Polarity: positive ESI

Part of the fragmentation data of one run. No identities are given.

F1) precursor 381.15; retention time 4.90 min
157.1007 32
161.0964 31
171.1164 36
173.0959 50
187.1114 36
201.0904 35
203.1063 33
215.1063 45
229.1222 37
243.1375 41
253.1218 32
257.1161 54
271.1329 61
275.1282 37
285.1125 34
289.1436 42
299.1279 61
299.1640 32
303.1244 34
317.1385 84
317.1757 34
327.1227 31
335.1506 47
345.1338 75
345.1712 35
349.1355 54
363.1461 100
363.1926 36

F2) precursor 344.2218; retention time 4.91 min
137.0960 2
162.1275 4
164.1433 2
176.1432 3
177.1509 15
202.1587 15
214.1585 2
229.1823 3
245.1165 1
256.2059 2
263.1272 2
272.2007 1
281.1374 1
282.2209 3
291.1219 2
300.2313 39
309.1321 3
327.1425 2
344.2218 100

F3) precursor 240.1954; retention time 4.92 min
86.0599 14
87.0440 29
98.0599 8
104.0704 100
116.0704 10
162.0905 4
165.0906 4
170.1173 10
172.1329 55
180.1007 4
208.0963 3
222.1120 4
223.1319 3
240.1953 89

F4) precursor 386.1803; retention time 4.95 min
189.0903 14
203.1062 15
217.1217 17
227.1069 14
231.1377 14
241.1228 15
245.1165 24
259.1331 24
263.1279 16
273.1121 24
277.1433 18
287.1279 41
291.1227 32
305.1019 14
305.1380 65
309.1335 19
315.1221 24
315.1582 17
319.1186 18
323.1122 16
323.1491 41
333.1331 65
333.1698 21
337.1279 16
351.1064 20
351.1440 100
351.1811 19
369.1548 55

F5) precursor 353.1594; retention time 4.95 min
135.0801 33
145.1011 35
157.1007 36
159.1164 35
161.0957 37
171.1166 35
173.0961 45
187.1112 38
201.0907 38
201.1272 35
215.1063 53
229.1215 57
243.1006 35
243.1376 45
247.1315 38
257.1160 38
261.1109 32
261.1475 66
271.1324 63
275.1279 41
289.1084 39
289.1431 70
307.1508 33
317.1383 71
321.1417 44
335.1114 39
335.1492 100
353.1606 95

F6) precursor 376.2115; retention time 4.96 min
85.0646 1
93.0697 2
107.0853 3
109.0647 1
125.0959 2
127.0753 1
135.0802 1
153.0908 3
206.1173 16
221.0802 1
249.1117 1
263.0901 1
277.1072 1
277.1404 1
281.1005 1
295.1163 2
298.1806 2
309.0953 1
313.1264 2
316.1911 2
323.1106 2
323.1475 1
332.2214 5
340.1905 1
341.1213 2
345.1742 3
358.2013 10
376.2100 100

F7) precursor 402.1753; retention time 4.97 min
89.0597 22
205.0859 20
215.1060 31
219.1013 25
233.1168 22
243.1018 24
257.1161 23
261.1120 33
275.1273 35
279.1214 26
289.1064 30
293.1373 32
303.1222 43
303.1581 22
307.1167 52
321.1327 77
321.1692 28
325.1276 29
331.1162 26
331.1535 31
335.1113 38
339.1432 61
349.1271 69
349.1644 40
353.1227 35
367.1377 100
367.1752 36
385.1474 38

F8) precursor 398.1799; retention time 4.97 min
85.0648 14
143.0703 13
171.1164 14
229.1220 14
243.1373 14
253.1214 14
257.1168 21
271.1327 27
273.1479 12
275.1275 16
285.1118 14
289.1427 18
299.1270 29
299.1631 12
303.1222 22
317.1378 58
317.1746 16
321.1334 15
327.1214 19
327.1589 16
335.1482 39
345.1326 50
345.1696 26
363.1434 100
363.1809 21
380.1740 17
381.1535 55
398.1828 24

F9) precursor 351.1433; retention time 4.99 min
109.0646 19
145.1011 18
157.1010 23
164.0701 29
171.1165 19
173.0959 22
187.1116 18
199.1115 19
213.1267 23
217.1220 18
227.1068 28
241.1211 27
243.1376 19
245.1154 31
259.1308 29
269.1165 24
273.1132 18
287.1278 50
287.1634 25
291.1237 18
305.1384 39
315.1220 34
315.1588 30
319.1256 25
319.1647 20
333.1352 52
333.1720 18
351.1441 100

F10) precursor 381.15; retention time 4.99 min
145.1008 31
157.1010 33
159.1163 32
171.1165 32
173.0958 28
187.1116 36
215.1064 43
229.1214 43
239.1064 29
243.1374 31
253.1221 31
257.1168 38
271.1327 46
275.1277 32
285.1123 28
289.1437 29
299.1270 56
299.1630 31
303.1232 44
317.1386 58
317.1746 28
335.1488 47
345.1335 58
345.1692 38
349.0946 67
349.1380 70
363.1463 92
381.1545 100

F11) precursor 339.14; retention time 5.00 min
81.0699 63
109.0647 78
119.0854 33
133.1009 33
141.0908 100
145.1009 33
157.1009 35
159.0803 35
159.1164 33
171.1168 38
173.0961 45
187.1112 44
189.0901 33
201.0908 36
215.1067 48
219.1013 34
229.1221 52
233.1157 46
243.1003 33
257.1169 49
261.1107 53
275.1276 79
293.1380 52
303.1222 62
303.1584 46
321.1335 81
321.1701 35
339.1450 86

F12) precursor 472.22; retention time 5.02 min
95.0489 45
109.0647 42
245.1177 36
303.1222 40
313.1052 41
327.1224 40
327.1594 38
331.1547 39
341.1378 41
345.1330 63
355.1537 39
359.1113 39
359.1499 45
363.1440 45
373.1301 44
373.1664 74
377.1174 51
391.1316 70
391.1817 70
401.1575 61
405.1541 37
409.1440 55
419.1284 56
419.1760 100
437.1287 72
437.1820 78
447.3483 58
454.1960 41

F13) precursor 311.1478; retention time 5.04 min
109.0645 40
119.0853 35
123.0802 31
127.0749 33
133.1010 30
135.0802 32
145.1007 42
153.0907 33
159.1167 36
161.0959 40
163.0749 33
173.0957 34
177.0906 49
187.1113 39
191.1062 32
201.1269 31
205.0857 52
205.1221 38
219.1012 46
219.1366 33
229.1217 38
233.1166 85
247.0960 35
247.1324 64
265.1415 31
275.1275 62
293.1378 100
311.1465 74

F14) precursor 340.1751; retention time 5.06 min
80.0495 15
95.0854 33
119.0855 17
133.1012 16
140.0704 11
161.0961 16
166.0860 11
175.1115 39
202.1222 20
203.1063 35
205.1223 11
207.1379 17
217.1222 12
234.1481 19
250.1797 18
259.1306 15
262.1418 19
268.1901 24
276.1219 11
277.1409 13
287.1249 14
294.1691 68
305.1354 31
308.1104 12
308.1465 18
322.1271 14
323.1462 32
340.1759 100

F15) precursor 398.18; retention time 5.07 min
99.0439 13
125.0595 22
157.0859 18
215.1070 15
229.1219 19
243.1370 16
257.1176 17
259.1322 14
271.1324 26
273.1482 15
275.1271 17
285.1117 14
289.1426 26
299.1270 33
303.1214 21
317.1378 61
317.1740 15
327.1276 16
327.1585 17
331.1172 13
335.1486 48
345.1325 57
345.1698 28
349.1287 13
363.1434 100
363.1808 29
381.1525 65
398.1784 15

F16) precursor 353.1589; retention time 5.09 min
109.0647 33
157.1007 32
159.1169 38
161.0959 32
171.1165 37
173.0959 37
173.1321 33
175.1114 32
187.1114 36
201.0907 34
201.1270 40
203.1064 33
215.1065 46
229.1215 54
243.1379 56
247.0947 32
247.1317 40
271.1324 64
275.1281 45
289.1091 35
289.1432 87
307.1544 37
317.1381 85
321.1416 32
335.1135 33
335.1489 87
336.1466 36
353.1608 100

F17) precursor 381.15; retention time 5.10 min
105.0699 33
109.0647 26
119.0852 31
135.0804 27
145.1008 25
157.1006 26
159.0806 23
171.1165 25
173.0957 25
215.1068 25
229.1219 31
253.1232 23
257.1173 32
271.1328 31
285.1119 27
289.1436 29
299.0984 25
299.1277 34
299.1634 25
303.1244 31
317.1387 60
331.1274 38
335.1477 34
345.1326 46
345.1694 26
349.1370 55
363.1447 68
381.1540 100

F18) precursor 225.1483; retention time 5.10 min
81.0699 5
83.0491 4
85.0284 100
95.0854 5
99.0439 21
107.0853 14
109.0646 8
109.1010 4
119.0854 4
121.1010 11
123.0803 11
123.1166 62
125.0959 8
137.0959 4
139.1115 5
149.0959 9
151.0751 11
155.1064 8
165.0908 6
165.1272 5
167.1064 13
179.1062 5
183.1376 10
207.1008 4
207.1376 92
225.1478 27

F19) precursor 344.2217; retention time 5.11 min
137.0958 2
162.1274 6
164.1431 2
176.1431 4
177.1509 19
190.1585 1
202.1586 18
214.1585 2
229.1820 3
254.1897 1
256.2055 2
272.2003 1
282.2206 4
300.2312 47
344.2216 100

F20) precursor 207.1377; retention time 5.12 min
81.0699 4
85.0284 100
93.0697 3
105.0698 6
107.0854 3
109.0648 4
119.0854 8
121.1010 3
123.0803 6
123.1166 39
133.0643 4
133.1009 6
147.0439 3
147.0801 9
147.1168 6
149.0959 6
151.0752 8
161.0595 3
161.0959 11
161.1323 4
165.0907 4
179.1057 4
189.0895 6
189.1270 11
207.1363 39

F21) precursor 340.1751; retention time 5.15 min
80.0495 22
95.0853 39
119.0853 14
133.1010 18
140.0704 11
147.0802 10
147.1166 10
155.1064 11
157.1010 9
161.0958 17
166.0859 14
175.1114 42
179.1065 9
202.1221 27
203.1062 43
205.1218 10
207.1379 21
230.1168 12
234.1483 19
235.1326 9
248.1274 9
262.1429 24
280.1539 12
294.1691 79
305.1374 13
308.1483 14
323.1487 17
340.1743 100

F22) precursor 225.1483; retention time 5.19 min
85.0284 29
95.0855 10
99.0439 100
105.0698 10
107.0854 40
109.0647 32
119.0853 13
121.1010 20
123.0803 28
123.1166 28
125.0959 12
133.1009 8
137.0958 10
147.0802 9
147.1166 9
149.0960 21
151.0751 11
161.0956 9
165.0547 8
165.0908 16
165.1272 16
167.1065 43
179.1064 17
183.1377 40
189.1271 9
207.1017 17
207.1377 37
225.1477 29

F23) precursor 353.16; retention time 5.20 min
109.0646 34
145.1012 35
157.1013 35
159.1166 36
173.0956 32
185.0959 32
187.1116 39
189.0909 32
199.1115 31
201.0911 38
201.1271 30
215.1064 43
229.1217 52
243.1378 45
247.1326 30
257.1164 36
261.1477 35
271.1323 57
275.1277 40
289.1082 32
289.1431 75
299.1270 31
307.1534 35
317.1380 70
321.1407 33
335.1489 82
336.1461 49
353.1607 100

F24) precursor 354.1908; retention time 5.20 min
88.0392 31
94.0651 12
95.0854 40
119.0854 8
145.1011 9
155.1064 9
173.0961 9
175.1119 8
187.1118 12
203.1057 8
205.1224 9
216.1376 11
231.1371 8
248.1641 11
273.1122 10
273.1482 14
291.1223 11
291.1584 13
294.1699 10
301.1429 21
308.1847 100
319.1173 17
319.1537 29
322.1279 10
336.1455 15
337.1274 18
337.1645 38
354.1912 95

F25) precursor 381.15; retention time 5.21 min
105.0699 72
107.0855 30
119.0855 54
145.1011 37
171.1167 33
173.0954 31
187.1111 32
189.0909 30
199.1113 34
215.1063 40
229.1217 40
243.1007 29
243.1373 37
257.1174 45
271.1328 37
275.1277 38
285.1116 32
289.1435 34
299.1273 49
299.1634 35
303.1233 40
317.1382 69
317.1742 31
335.1483 39
345.1326 56
345.1704 38
363.1413 72
381.1545 100

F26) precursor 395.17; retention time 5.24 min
119.0853 37
187.1118 35
201.0910 32
211.1128 37
215.1066 42
225.1273 42
227.1075 32
229.1223 35
243.1005 36
243.1377 38
267.1371 38
271.1324 50
285.1126 35
285.1483 52
289.1437 33
295.1318 32
299.1274 38
303.1589 37
313.1425 72
317.1388 45
331.1541 76
341.1379 34
359.1483 75
363.1511 42
377.1139 34
377.1605 78
378.1575 40
395.1703 100

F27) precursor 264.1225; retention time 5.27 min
85.0648 7
177.0907 5
180.1016 12
186.0906 8
204.1016 100
204.1384 3
206.1173 7
218.1187 5
219.1007 5
232.0965 5
246.1116 9
246.1472 4
250.0707 7
264.1224 75

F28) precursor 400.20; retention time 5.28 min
173.0962 20
219.1018 20
231.1371 19
241.1218 21
259.1328 30
273.1120 24
273.1465 23
283.1329 20
287.1275 30
291.1226 25
291.1584 21
301.1430 54
305.1017 21
305.1378 34
315.1221 20
319.1171 34
319.1537 55
329.1375 35
333.1330 21
337.1277 35
337.1646 35
347.1110 22
347.1487 76
351.1434 22
365.1217 43
365.1597 100
383.1319 25
383.1705 43

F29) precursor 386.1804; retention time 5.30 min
109.0649 13
149.0958 12
203.1068 15
217.1216 15
231.1018 16
231.1372 13
245.1166 23
259.1320 28
261.1481 13
263.1272 19
273.1115 21
277.1427 21
287.1271 36
287.1631 12
291.1222 25
305.1374 56
305.1736 15
309.1321 17
315.1216 19
315.1584 16
319.1165 18
323.1476 45
333.1324 47
333.1689 26
337.1274 23
351.1431 100
351.1813 20
369.1539 44

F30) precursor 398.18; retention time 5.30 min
157.1009 12
187.1114 14
229.1218 19
231.1371 12
243.1018 14
243.1379 16
257.1172 22
271.1322 33
273.1476 13
275.1273 16
285.1112 16
289.1428 24
299.1269 32
299.1633 20
303.1214 25
317.1378 61
317.1744 28
321.1320 17
327.1584 20
331.1169 14
335.1483 49
345.1324 51
345.1696 49
349.1281 14
363.1432 100
363.1808 37
380.1685 12
381.1538 65
